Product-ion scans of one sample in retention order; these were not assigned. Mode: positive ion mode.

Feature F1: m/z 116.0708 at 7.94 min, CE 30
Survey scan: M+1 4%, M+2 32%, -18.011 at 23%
70.065 : 10000
116.071 : 2688

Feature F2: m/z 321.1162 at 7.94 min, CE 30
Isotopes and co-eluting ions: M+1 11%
321.116 : 10000
216.263 : 91

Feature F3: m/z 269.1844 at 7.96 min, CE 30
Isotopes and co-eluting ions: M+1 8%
135.096 : 10000
93.074 : 739

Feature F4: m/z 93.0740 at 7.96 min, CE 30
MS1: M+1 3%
93.074 : 10000
65.280 : 370
65.137 : 348

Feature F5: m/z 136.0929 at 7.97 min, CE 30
94.077 : 10000
93.074 : 6851

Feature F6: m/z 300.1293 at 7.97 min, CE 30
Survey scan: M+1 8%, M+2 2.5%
90.055 : 10000

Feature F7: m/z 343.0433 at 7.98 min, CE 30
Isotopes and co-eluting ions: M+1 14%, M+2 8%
343.043 : 10000
110.071 : 359
132.065 : 331
297.119 : 142
169.133 : 129
147.077 : 109
70.065 : 93

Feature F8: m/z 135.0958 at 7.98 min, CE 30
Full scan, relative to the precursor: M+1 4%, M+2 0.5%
93.074 : 10000
135.096 : 7251

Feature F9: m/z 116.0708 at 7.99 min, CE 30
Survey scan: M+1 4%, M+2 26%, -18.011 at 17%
70.065 : 10000
116.071 : 2598

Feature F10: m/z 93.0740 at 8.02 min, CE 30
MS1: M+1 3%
93.074 : 10000
76.173 : 1605
89.137 : 1604
54.136 : 1527
52.845 : 1526

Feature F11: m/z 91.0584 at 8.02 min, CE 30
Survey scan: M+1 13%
91.058 : 10000

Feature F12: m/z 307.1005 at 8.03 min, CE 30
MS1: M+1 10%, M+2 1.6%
307.100 : 10000
307.183 : 66
307.016 : 65
307.167 : 61
307.034 : 52

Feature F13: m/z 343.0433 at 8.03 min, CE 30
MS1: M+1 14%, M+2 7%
343.043 : 10000
148.098 : 243
70.066 : 217
90.055 : 191
56.901 : 154

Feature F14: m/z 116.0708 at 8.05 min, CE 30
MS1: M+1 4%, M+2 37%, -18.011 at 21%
70.065 : 10000
116.071 : 2448

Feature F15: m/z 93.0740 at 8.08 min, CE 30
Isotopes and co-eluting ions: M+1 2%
93.074 : 10000
85.551 : 4080
59.685 : 3962
59.592 : 3696

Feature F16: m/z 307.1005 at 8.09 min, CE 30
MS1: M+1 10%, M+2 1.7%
307.100 : 10000
307.017 : 72
307.034 : 51

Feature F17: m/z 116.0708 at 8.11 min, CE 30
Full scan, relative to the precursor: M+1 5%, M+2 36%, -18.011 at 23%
70.065 : 10000
116.071 : 2463

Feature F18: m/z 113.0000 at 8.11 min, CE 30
113.000 : 10000
96.081 : 435
70.065 : 359
96.064 : 200
71.069 : 125

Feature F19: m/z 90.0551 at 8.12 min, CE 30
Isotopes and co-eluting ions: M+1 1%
72.081 : 10000
90.055 : 9478

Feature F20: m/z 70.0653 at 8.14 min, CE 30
70.065 : 10000
68.050 : 199

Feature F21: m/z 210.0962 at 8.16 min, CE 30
164.071 : 10000
146.060 : 2876
192.066 : 1284

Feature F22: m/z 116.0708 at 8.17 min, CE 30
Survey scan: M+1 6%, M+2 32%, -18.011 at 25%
70.065 : 10000
116.071 : 2673

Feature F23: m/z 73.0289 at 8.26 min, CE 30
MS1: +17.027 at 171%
56.058 : 10000
55.055 : 3267
73.029 : 2924
63.504 : 2126
56.437 : 1883

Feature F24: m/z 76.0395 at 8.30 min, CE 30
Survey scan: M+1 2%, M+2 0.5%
76.039 : 10000

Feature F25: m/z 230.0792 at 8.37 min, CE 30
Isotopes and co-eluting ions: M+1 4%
58.065 : 10000
230.080 : 553
76.076 : 451

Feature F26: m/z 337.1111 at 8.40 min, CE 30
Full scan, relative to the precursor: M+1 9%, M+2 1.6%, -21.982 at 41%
337.111 : 10000
175.058 : 55

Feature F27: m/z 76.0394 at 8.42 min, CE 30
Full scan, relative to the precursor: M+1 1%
76.039 : 10000
58.065 : 1774

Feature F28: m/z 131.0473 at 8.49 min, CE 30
85.048 : 10000
84.045 : 2817
86.032 : 570

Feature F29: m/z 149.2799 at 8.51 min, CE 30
132.055 : 10000
84.045 : 6699
86.049 : 2343
85.048 : 1046

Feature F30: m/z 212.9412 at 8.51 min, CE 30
70.065 : 10000
88.076 : 7373
142.003 : 7212
123.973 : 7207
125.080 : 7114
114.035 : 6616
203.194 : 6011

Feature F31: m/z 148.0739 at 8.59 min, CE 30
131.054 : 10000
85.048 : 9355
84.045 : 3635
130.050 : 800

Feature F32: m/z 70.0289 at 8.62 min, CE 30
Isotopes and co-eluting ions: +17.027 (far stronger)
70.029 : 10000
53.003 : 182

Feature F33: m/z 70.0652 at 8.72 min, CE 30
70.065 : 10000
68.050 : 161

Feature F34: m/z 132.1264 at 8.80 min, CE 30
73.084 : 10000
72.081 : 5396
60.056 : 4316
115.107 : 3560
61.053 : 1022
61.059 : 958
98.080 : 684

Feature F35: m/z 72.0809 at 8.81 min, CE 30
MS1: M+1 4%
72.081 : 10000
55.055 : 123

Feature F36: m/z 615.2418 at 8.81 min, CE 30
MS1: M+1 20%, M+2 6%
131.129 : 10000
72.081 : 1371
60.056 : 1023
114.103 : 967

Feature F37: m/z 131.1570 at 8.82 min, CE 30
72.081 : 10000
60.056 : 4094
114.103 : 2998
97.076 : 562

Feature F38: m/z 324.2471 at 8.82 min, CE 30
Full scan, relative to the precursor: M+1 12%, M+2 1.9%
131.129 : 10000
72.081 : 964
60.056 : 815
114.103 : 809

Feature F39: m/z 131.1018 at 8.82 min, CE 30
72.081 : 10000
60.056 : 4033
114.103 : 3108
97.076 : 555

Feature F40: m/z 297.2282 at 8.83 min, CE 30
131.129 : 10000
72.081 : 792
114.103 : 684
60.056 : 648

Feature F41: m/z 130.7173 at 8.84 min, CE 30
72.081 : 10000
60.056 : 3699
114.103 : 2690
97.076 : 457

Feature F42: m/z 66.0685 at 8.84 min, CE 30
55.055 : 10000
60.056 : 3472
55.029 : 911
56.050 : 656

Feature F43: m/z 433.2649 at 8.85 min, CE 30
131.129 : 10000
72.081 : 747
60.056 : 695
114.103 : 662

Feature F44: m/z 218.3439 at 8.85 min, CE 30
111.156 : 10000
102.499 : 9774
57.070 : 8900

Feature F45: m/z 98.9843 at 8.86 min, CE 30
98.984 : 10000
99.055 : 391
99.092 : 95
99.063 : 88

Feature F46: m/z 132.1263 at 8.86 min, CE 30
73.084 : 10000
72.081 : 4971
60.056 : 4172
115.106 : 3506
61.053 : 1047
61.059 : 953
98.080 : 663

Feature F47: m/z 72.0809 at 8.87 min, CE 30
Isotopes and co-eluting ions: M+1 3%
72.081 : 10000
55.055 : 160

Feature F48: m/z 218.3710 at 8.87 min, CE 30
216.096 : 10000
162.026 : 2898
72.081 : 2247
172.118 : 2239

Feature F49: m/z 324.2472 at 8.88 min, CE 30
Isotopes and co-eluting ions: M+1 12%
131.129 : 10000
72.081 : 838
114.103 : 734
60.056 : 693

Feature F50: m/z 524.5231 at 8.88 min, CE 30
218.280 : 10000
199.990 : 7324
384.494 : 6753
55.513 : 6743
196.689 : 6465
429.830 : 6426
93.308 : 5996
131.131 : 5718

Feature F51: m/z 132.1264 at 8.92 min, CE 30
73.084 : 10000
72.081 : 5581
60.056 : 4600
115.107 : 3523
61.053 : 894
61.059 : 864
98.080 : 662

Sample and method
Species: Arabidopsis thaliana
Instrument: Thermo Q Exactive HF hybrid Orbitrap
Method: HILIC amide, positive mode
Material: plant tissue
Study: Arabidopsis Nit1 knockout metabolomics
